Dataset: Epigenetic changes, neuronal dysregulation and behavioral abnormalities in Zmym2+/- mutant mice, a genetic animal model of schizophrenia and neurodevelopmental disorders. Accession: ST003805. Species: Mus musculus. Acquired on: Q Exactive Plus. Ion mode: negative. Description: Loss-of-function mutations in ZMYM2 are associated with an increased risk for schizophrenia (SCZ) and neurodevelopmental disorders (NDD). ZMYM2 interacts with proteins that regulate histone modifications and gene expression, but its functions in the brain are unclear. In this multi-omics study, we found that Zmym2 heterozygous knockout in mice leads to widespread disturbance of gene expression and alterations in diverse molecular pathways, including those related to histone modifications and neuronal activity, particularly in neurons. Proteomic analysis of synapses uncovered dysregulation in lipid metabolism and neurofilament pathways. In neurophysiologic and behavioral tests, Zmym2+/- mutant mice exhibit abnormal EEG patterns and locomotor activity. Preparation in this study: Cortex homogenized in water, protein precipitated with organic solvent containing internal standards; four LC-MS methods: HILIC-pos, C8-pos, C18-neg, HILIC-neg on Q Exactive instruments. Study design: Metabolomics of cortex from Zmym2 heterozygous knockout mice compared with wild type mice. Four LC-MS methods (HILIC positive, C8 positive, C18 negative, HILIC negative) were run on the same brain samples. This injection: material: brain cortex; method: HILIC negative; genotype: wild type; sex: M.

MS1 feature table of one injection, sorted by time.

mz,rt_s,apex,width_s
249.977,179,2.7e5,20
152.044,179,2.5e5,9
170.960,179,1.3e5,11
124.015,179,1.1e5,34
154.062,179,3.7e5,11
451.091,179,3.0e5,6
393.085,179,2.3e5,4
169.963,179,2.0e5,11
136.937,179,1.3e5,6
156.952,179,1.1e5,9
200.990,180,4.7e5,14
187.973,180,3.2e5,12
73.030,180,3.0e5,4
160.912,180,8.0e5,131
97.988,180,1.4e6,3
158.912,181,8.2e5,88
367.359,181,2.5e5,3
155.947,181,9.1e5,12
95.997,181,5.1e5,4
253.021,181,3.5e5,12
173.958,182,8.6e5,12
122.976,182,2.1e5,4
136.937,182,1.4e5,5
140.012,182,1.1e5,8
128.035,182,3.4e5,2
183.018,182,2.9e5,14
246.941,182,2.1e5,9
233.924,182,1.2e5,9
75.009,182,1.1e5,5
132.067,182,1.1e5,5
367.159,182,4.2e5,4
365.343,182,3.2e5,4
339.328,182,3.1e5,3
73.029,183,2.8e5,2
127.015,183,1.6e5,7
321.244,183,1.1e5,5
112.986,183,3.4e5,4
435.136,183,2.4e5,7
150.042,183,5.3e5,4
357.280,184,6.0e5,4
167.021,184,1.3e5,16
128.035,184,9.7e5,2
76.970,184,9.4e5,3
359.296,184,7.8e5,4
355.265,184,7.4e5,4
364.088,184,2.4e5,3
337.312,184,1.1e6,4
239.129,184,1.0e6,4
195.139,184,1.4e6,4
146.082,184,5.1e5,9
334.284,184,1.6e5,2
412.211,185,1.4e5,4
102.056,185,4.5e5,6
335.296,185,2.9e5,5
360.299,185,2.4e5,3
90.010,185,1.2e5,15
482.120,185,1.2e6,9
333.280,185,6.2e5,5
311.296,185,6.1e5,4
555.274,185,5.3e5,4
229.196,185,4.7e5,4
299.260,185,3.2e5,6
501.199,185,3.0e5,4
326.660,186,4.3e5,3
81.810,186,2.7e5,4
327.804,186,2.4e5,3
480.285,186,1.8e5,3
150.042,186,5.5e5,2
191.181,186,2.6e5,2
297.223,186,2.2e5,2
297.281,186,1.9e5,3
177.165,186,1.6e5,3
249.186,186,1.5e5,3
413.267,186,1.2e5,2
409.237,186,8.9e5,4
509.289,186,3.4e5,5
160.062,186,1.9e5,2
422.099,187,6.1e5,5
197.155,187,4.5e5,3
241.145,187,4.5e5,4
150.042,187,3.9e5,2
242.080,187,3.8e5,6
303.721,187,2.5e5,3
653.457,187,2.4e5,2
531.273,187,2.2e5,3
75.810,187,7.5e5,3
303.742,187,6.4e5,4
303.752,187,3.6e5,4
215.115,187,2.5e5,6
303.574,187,2.3e5,3
515.305,187,2.2e5,4
301.953,187,1.7e5,1
302.722,187,1.1e6,4
295.264,187,6.6e5,4
477.199,187,4.1e5,2
325.217,187,3.9e5,3
281.711,187,2.2e5,4
343.228,187,1.9e5,3
529.321,187,1.6e5,2
365.268,188,5.5e5,3
629.457,188,2.9e5,2
205.196,188,2.7e5,3
483.273,188,2.7e5,4
259.236,188,2.6e5,2
295.228,188,2.5e5,6
272.231,188,2.2e5,2
302.893,188,2.2e5,3
508.073,188,2.2e5,4
270.252,188,5.1e5,4
72.984,188,2.7e5,3
283.725,188,2.2e5,4
296.268,188,2.1e5,3
363.252,188,1.3e6,4
297.244,188,9.7e5,5
281.703,188,4.8e5,4
70.313,188,4.2e5,4
282.802,188,3.8e5,4
292.891,188,2.8e5,2
70.817,188,1.9e5,3
123.056,188,1.6e5,13
271.228,189,6.1e5,4
461.254,189,4.3e5,3
280.792,189,7.1e5,4
317.213,189,2.1e5,2
192.990,189,1.9e5,8
121.030,189,2.0e5,2
280.945,189,1.7e5,2
439.269,189,1.7e5,1
361.237,189,1.7e5,2
127.051,189,3.7e5,2
73.141,189,2.6e5,6
288.083,190,9.3e5,8
100.040,190,4.9e5,4
364.255,190,2.5e5,5
306.064,190,2.7e5,4
149.047,190,4.1e5,4
278.221,190,3.8e5,4
249.186,190,3.3e5,6
269.213,191,4.6e5,5
120.013,191,4.0e5,6
73.029,191,3.6e5,14
351.221,191,2.1e5,4
133.016,191,1.8e5,5
254.972,191,1.7e5,2
209.066,191,1.4e5,4
254.244,191,1.1e5,2
275.202,191,1.1e5,2
254.838,191,6.5e5,4
255.626,191,3.6e5,4
255.633,191,2.3e5,2
208.069,191,1.9e5,2
309.171,191,2.2e5,5
347.260,191,1.8e5,3
93.022,191,1.4e5,4
174.089,191,1.1e5,2
251.202,192,4.2e5,5
284.223,192,1.9e5,3
134.651,192,1.5e5,5
212.004,192,1.3e5,3
343.228,192,1.2e6,4
337.237,192,8.9e5,4
220.009,192,8.4e5,8
342.266,192,1.8e5,3
211.011,192,1.5e5,4
294.048,192,1.4e5,3
177.047,192,1.2e5,3
249.977,192,3.1e5,26
246.075,192,1.7e5,4
165.069,192,1.2e5,3
241.218,192,1.5e6,4
72.009,192,3.1e5,4
363.075,192,2.2e5,5
234.957,192,1.5e5,2
446.104,192,1.3e5,6
322.093,193,2.6e5,5
439.091,193,2.3e5,5
184.025,193,1.8e5,12
107.036,193,1.1e5,4
137.032,193,2.5e5,4
451.073,193,1.8e5,4
163.868,193,1.2e5,4
202.054,193,1.2e5,10
122.976,193,2.8e5,8
391.070,193,1.7e5,4
312.083,193,1.5e5,6
99.009,193,1.4e5,1
374.170,193,1.2e5,3
249.971,193,1.1e5,6
127.051,193,1.4e6,3
135.038,193,5.5e5,4
309.026,193,3.0e5,6
231.045,193,2.5e5,1
73.141,193,1.4e5,4
140.011,193,1.2e5,2
225.186,194,3.2e5,4
137.038,194,2.3e5,2
103.055,194,1.9e5,4
123.057,194,1.4e5,3
289.086,194,1.1e5,2
154.062,194,9.2e5,9
